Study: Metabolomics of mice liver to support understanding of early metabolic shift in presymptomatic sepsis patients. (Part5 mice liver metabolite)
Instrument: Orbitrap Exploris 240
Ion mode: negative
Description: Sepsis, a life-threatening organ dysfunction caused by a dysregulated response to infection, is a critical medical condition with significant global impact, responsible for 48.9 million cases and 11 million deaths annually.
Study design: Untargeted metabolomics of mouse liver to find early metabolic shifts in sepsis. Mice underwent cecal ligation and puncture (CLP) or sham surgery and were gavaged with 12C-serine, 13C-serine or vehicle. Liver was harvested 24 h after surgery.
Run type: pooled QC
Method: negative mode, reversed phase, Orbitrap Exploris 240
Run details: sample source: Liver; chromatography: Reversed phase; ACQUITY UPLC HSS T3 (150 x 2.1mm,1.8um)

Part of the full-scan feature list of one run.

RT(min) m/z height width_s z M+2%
1.22 302.101 6.4e5 3 - -
1.22 147.030 4.4e5 3 - -
1.22 189.052 4.2e5 3 - -
1.22 382.104 3.1e5 3 - -
1.22 242.080 2.8e5 3 - -
1.23 179.056 1.1e7 4 1 1
1.23 367.105 7.7e6 3 1 5
1.23 89.024 4.4e6 3 1 -
1.23 353.090 2.0e6 3 1 -
1.23 225.062 1.9e6 3 1 3
1.23 366.109 1.9e6 3 - -
1.23 71.014 1.7e6 3 1 -
1.23 119.035 1.5e6 3 1 -
1.23 101.024 1.3e6 3 1 -
1.23 161.046 1.1e6 3 1 -
1.23 547.170 9.5e5 3 1 -
1.23 147.049 7.3e5 3 - -
1.23 143.035 6.6e5 3 1 -
1.23 352.093 5.8e5 3 - -
1.23 319.984 5.7e5 3 1 -
1.23 291.049 4.9e5 3 - -
1.23 102.056 4.2e5 3 - -
1.23 149.046 3.4e5 3 - -
1.23 546.173 3.2e5 2 - -
1.23 131.035 3.1e5 4 - -
1.23 152.996 2.9e5 3 - -
1.24 215.033 1.8e7 4 1 33
1.24 126.905 1.8e6 2 - -
1.24 224.804 1.1e6 3 - -
1.24 232.094 1.0e6 3 1 -
1.24 205.083 9.2e5 3 - -
1.24 94.981 8.9e5 3 - -
1.24 226.801 7.1e5 3 - -
1.24 412.031 2.9e5 3 1 -
1.24 277.973 2.8e5 7 - -
1.25 139.985 2.7e5 3 - -
1.27 112.986 4.0e6 12 1 -
1.27 293.049 1.0e6 5 1 -
1.27 203.067 4.6e5 3 - -
1.27 209.067 2.8e5 3 1 -
1.28 155.874 1.0e6 4 - -
1.28 157.872 7.0e5 3 - -
1.28 323.060 3.0e5 3 - -
1.29 267.944 6.8e5 5 1 28
1.30 303.921 1.2e6 5 1 64
1.32 160.842 8.2e5 9 - -
1.32 162.839 7.7e5 9 1 34
1.32 275.908 7.1e5 4 - -
1.32 237.934 3.9e5 3 - -
1.32 197.808 2.8e5 5 - -
1.33 273.911 1.2e6 5 - -
1.34 185.022 6.3e6 3 1 1
1.34 256.060 3.2e6 3 1 31
1.34 334.076 1.4e6 3 1 3
1.34 406.112 1.1e6 3 - -
1.34 309.887 1.0e6 3 - -
1.34 311.884 6.5e5 3 - -
1.34 283.079 4.4e5 3 1 -
1.34 308.971 2.8e5 4 1 33
1.34 220.083 2.7e5 3 - -
1.37 157.037 1.1e6 3 1 -
1.37 68.996 1.0e6 21 1 -
1.37 215.905 6.0e5 3 - -
1.37 217.902 3.8e5 3 - -
1.37 179.928 3.3e5 3 - -
1.38 178.978 8.9e5 22 - -
1.38 189.088 4.2e5 3 - -
1.39 206.103 4.2e5 3 - -
1.39 215.160 3.9e5 3 1 -
1.40 261.073 2.8e5 3 1 7
1.43 215.869 6.7e5 4 - -
1.43 217.866 5.1e5 3 - -
1.43 127.870 3.8e5 4 - -
1.43 207.837 3.2e5 3 - -
1.43 205.840 2.8e5 3 - -
1.45 455.102 7.6e5 3 1 4
1.45 341.109 7.0e5 5 1 4
1.45 387.115 6.2e5 5 1 4
1.45 404.105 5.2e5 3 1 5
1.45 465.974 3.6e5 3 1 58
1.46 334.076 1.1e6 3 1 3
1.46 160.062 1.1e6 3 1 -
1.46 256.059 1.1e6 3 1 31
1.46 377.086 8.5e5 3 1 29
1.46 159.078 3.1e5 3 - -
1.46 161.046 2.9e5 5 - -
1.50 273.910 3.9e5 4 - -
1.50 237.934 3.1e5 3 - -
1.51 344.947 4.8e5 3 1 60
1.51 354.976 2.7e5 3 1 29
1.52 225.897 1.3e6 5 1 32
1.52 215.869 1.0e6 4 - -
1.52 135.902 9.5e5 5 1 33
1.52 125.873 8.5e5 4 1 63
1.52 217.866 6.4e5 4 - -
1.52 207.837 3.8e5 4 - -
1.52 205.840 3.5e5 4 - -
1.52 197.902 3.0e5 4 - -
1.54 425.081 2.9e6 2 1 8
1.54 231.932 2.7e6 6 - -
1.54 187.942 2.2e6 6 - -
1.54 145.931 1.6e6 6 - -
1.54 217.083 1.4e6 2 - -
1.54 243.028 7.5e5 2 - -
1.54 198.936 5.5e5 49 - -
1.54 274.105 4.2e5 2 - -
1.54 160.062 4.2e5 2 - -
1.54 191.020 2.8e5 2 - -
1.55 305.013 2.0e6 3 1 2
1.55 226.996 1.5e6 3 - -
1.55 173.009 5.0e5 3 1 -
1.55 228.993 4.3e5 3 - -
1.58 166.018 4.3e5 4 - -
1.59 133.014 4.7e6 3 1 1
1.59 115.004 5.9e5 3 1 -
1.59 221.902 3.5e5 4 - -
1.61 275.089 4.7e5 3 1 -
1.70 137.899 4.0e5 6 - -
1.72 205.840 5.6e5 12 - -
1.72 197.902 4.7e5 12 - -
1.73 207.837 5.3e5 12 - -
1.79 225.897 2.1e6 12 1 32
1.79 235.926 2.0e6 20 1 2
1.79 215.869 1.7e6 12 - -
1.79 135.902 1.6e6 19 1 30
1.79 125.873 1.5e6 12 - -
1.79 217.866 1.1e6 12 - -
1.79 127.870 9.1e5 12 1 16
1.79 207.931 6.2e5 20 1 -
1.83 145.931 2.0e6 13 1 1
1.83 332.068 1.8e6 3 1 -
1.83 260.994 1.4e6 3 - -
1.83 217.004 4.7e5 3 - -
1.83 288.078 3.8e5 3 - -
1.83 378.073 3.6e5 3 - -
1.83 262.003 2.9e5 3 - -
1.83 400.055 2.9e5 3 - -
1.83 250.965 2.8e5 3 - -
1.86 206.973 8.5e5 28 - -
1.89 217.866 9.0e5 6 - -
1.89 207.837 4.8e5 6 - -
1.89 205.840 4.5e5 6 - -
1.90 203.104 4.3e5 3 - -
1.93 162.839 3.5e5 14 1 -
1.93 160.842 3.3e5 13 - -
1.95 317.937 3.6e6 4 1 60
1.95 327.966 2.3e6 3 1 29
1.95 337.994 1.6e6 3 1 3
1.95 68.996 9.8e5 6 - -
1.95 353.913 4.1e5 4 1 94
1.95 155.874 3.6e5 10 - -
1.95 321.930 3.4e5 4 1 -
1.95 340.943 3.4e5 3 1 37
1.95 309.041 3.2e5 3 1 -
1.97 132.868 5.4e5 12 - -
1.97 134.865 4.6e5 12 - -
2.04 215.868 1.7e6 5 - -
2.04 225.897 1.6e6 5 - -
2.04 125.873 1.5e6 5 1 62
2.04 135.902 1.3e6 5 1 31
2.04 217.866 1.1e6 5 1 16
2.04 207.837 6.2e5 4 - -
2.04 205.840 5.9e5 4 - -
2.04 227.894 5.3e5 5 1 -
2.04 197.902 4.3e5 5 - -
2.06 89.024 2.0e6 3 - -
2.07 243.968 3.3e6 3 - -
2.07 171.947 7.1e5 6 - -
2.07 173.962 5.8e5 3 - -
2.07 244.968 3.7e5 3 - -
2.09 89.024 1.8e7 4 1 1
2.09 187.042 1.6e6 4 1 1
2.09 186.045 4.1e5 4 - -
2.09 227.937 2.9e5 4 - -
2.10 231.967 2.3e6 4 1 1
2.10 231.099 4.6e5 4 1 -
2.14 213.889 3.3e5 7 - -
2.20 217.119 3.8e5 4 1 -
2.23 100.934 6.3e5 4 - -
2.23 129.936 2.9e5 8 - -
2.32 145.931 1.7e6 47 - -
2.33 292.966 5.3e5 3 - -
2.33 134.865 3.2e5 6 - -
2.33 155.874 2.7e5 5 - -
2.34 178.978 8.2e5 142 1 -
2.34 132.868 4.5e5 6 - -
2.39 89.024 4.5e5 9 - -
2.48 306.077 4.6e5 5 1 7
2.49 205.840 7.4e5 98 1 99
2.49 100.934 6.5e5 3 - -
2.49 111.020 4.6e5 4 1 -
2.49 129.936 4.6e5 3 - -
2.49 163.847 3.1e5 31 - -
2.56 89.024 3.9e5 16 - -
2.59 137.899 5.2e5 46 - -
2.62 128.035 1.2e6 4 1 -
2.62 252.900 1.0e6 4 1 59
2.62 262.929 9.4e5 4 1 32
2.62 272.958 5.0e5 4 1 -
2.62 288.877 4.2e5 4 1 86
